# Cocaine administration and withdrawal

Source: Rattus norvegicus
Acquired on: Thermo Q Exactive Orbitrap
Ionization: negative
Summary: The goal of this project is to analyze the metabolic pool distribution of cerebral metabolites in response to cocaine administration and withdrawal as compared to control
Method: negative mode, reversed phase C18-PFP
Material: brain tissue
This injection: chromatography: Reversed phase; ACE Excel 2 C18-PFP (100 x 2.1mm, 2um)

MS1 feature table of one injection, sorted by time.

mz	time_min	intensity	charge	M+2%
657.9	5.53	1.8e4	-	-
324.5	5.53	1.7e4	-	-
327.2	5.53	1.6e4	-	-
941.6	5.53	1.5e4	-	-
731.3	5.53	1.4e4	-	-
882.0	5.53	1.4e4	-	-
922.2	5.53	1.1e4	-	-
972.2	5.53	9.4e3	-	-
894.7	5.53	9.0e3	-	-
400.3	5.53	6.6e3	-	-
743.6	5.53	6.4e3	-	-
328.3	5.53	6.4e3	-	-
871.4	5.54	4.1e4	1	-
900.6	5.54	2.1e4	-	-
381.4	5.54	2.0e4	-	-
850.9	5.54	1.8e4	-	-
958.0	5.54	1.7e4	-	-
931.9	5.54	1.4e4	-	-
836.4	5.54	1.4e4	1	-
869.5	5.54	1.4e4	-	-
916.4	5.54	1.3e4	-	-
676.9	5.54	1.1e4	-	-
815.8	5.54	9.5e3	-	-
964.2	5.54	8.0e3	-	-
582.3	5.54	7.8e3	-	-
948.4	5.54	6.6e3	-	-
503.3	5.54	6.3e3	-	-
764.7	5.54	6.2e3	-	-
862.3	5.55	3.6e4	-	-
891.3	5.55	3.0e4	-	-
959.0	5.55	2.4e4	-	-
603.2	5.55	2.2e4	1	-
372.3	5.55	2.1e4	-	-
980.6	5.55	1.7e4	-	-
129.1	5.55	1.6e4	-	-
666.5	5.55	1.5e4	-	-
352.4	5.55	1.3e4	-	-
942.2	5.55	1.1e4	-	-
780.6	5.55	9.7e3	-	-
812.6	5.55	8.7e3	1	-
880.7	5.55	7.9e3	-	-
524.4	5.55	7.7e3	-	-
243.1	5.55	5.6e3	-	-
382.2	5.55	2.9e4	-	-
651.3	5.55	2.6e4	-	-
615.9	5.55	2.5e4	-	-
905.4	5.55	1.8e4	-	-
650.8	5.55	1.4e4	-	-
143.1	5.55	1.2e4	-	-
460.3	5.55	1.2e4	-	-
464.4	5.55	1.2e4	-	-
949.1	5.55	1.2e4	-	-
882.4	5.55	1.0e4	-	-
865.5	5.55	1.0e4	-	-
910.5	5.55	1.0e4	-	-
936.4	5.55	8.6e3	1	-
776.7	5.55	5.7e3	-	-
555.6	5.56	3.6e4	-	-
578.4	5.56	2.4e4	-	-
341.2	5.56	1.9e4	1	-
790.5	5.56	1.9e4	-	-
599.5	5.56	1.9e4	-	-
859.4	5.56	1.8e4	-	-
797.9	5.56	1.7e4	-	-
912.7	5.56	1.6e4	-	-
583.4	5.56	1.6e4	-	-
171.2	5.56	1.3e4	-	-
857.8	5.56	9.9e3	-	-
465.5	5.56	8.0e3	-	-
586.7	5.56	5.7e3	-	-
394.4	5.57	3.3e4	-	-
433.4	5.57	2.7e4	-	-
658.2	5.57	2.5e4	-	-
749.0	5.57	2.4e4	1	-
249.3	5.57	1.6e4	-	-
892.5	5.57	1.3e4	-	-
991.9	5.57	1.0e4	-	-
584.7	5.57	9.2e3	-	-
769.8	5.57	8.4e3	-	-
438.4	5.57	7.9e3	-	-
800.0	5.57	7.4e3	-	-
201.1	5.57	7.2e3	-	-
986.6	5.57	5.6e3	-	-
930.4	5.57	2.3e4	-	-
729.7	5.57	1.9e4	1	-
993.7	5.57	1.7e4	-	-
520.5	5.57	1.4e4	-	-
958.3	5.57	1.2e4	-	-
952.7	5.57	1.1e4	-	-
920.1	5.57	1.1e4	-	-
580.8	5.57	7.2e3	-	-
567.3	5.57	5.6e3	-	-
953.1	5.58	4.4e4	-	-
664.4	5.58	3.6e4	-	-
403.4	5.58	3.3e4	-	-
280.5	5.58	3.2e4	-	-
581.9	5.58	2.9e4	-	-
416.3	5.58	2.3e4	-	-
691.6	5.58	2.2e4	1	-
557.6	5.58	1.9e4	-	-
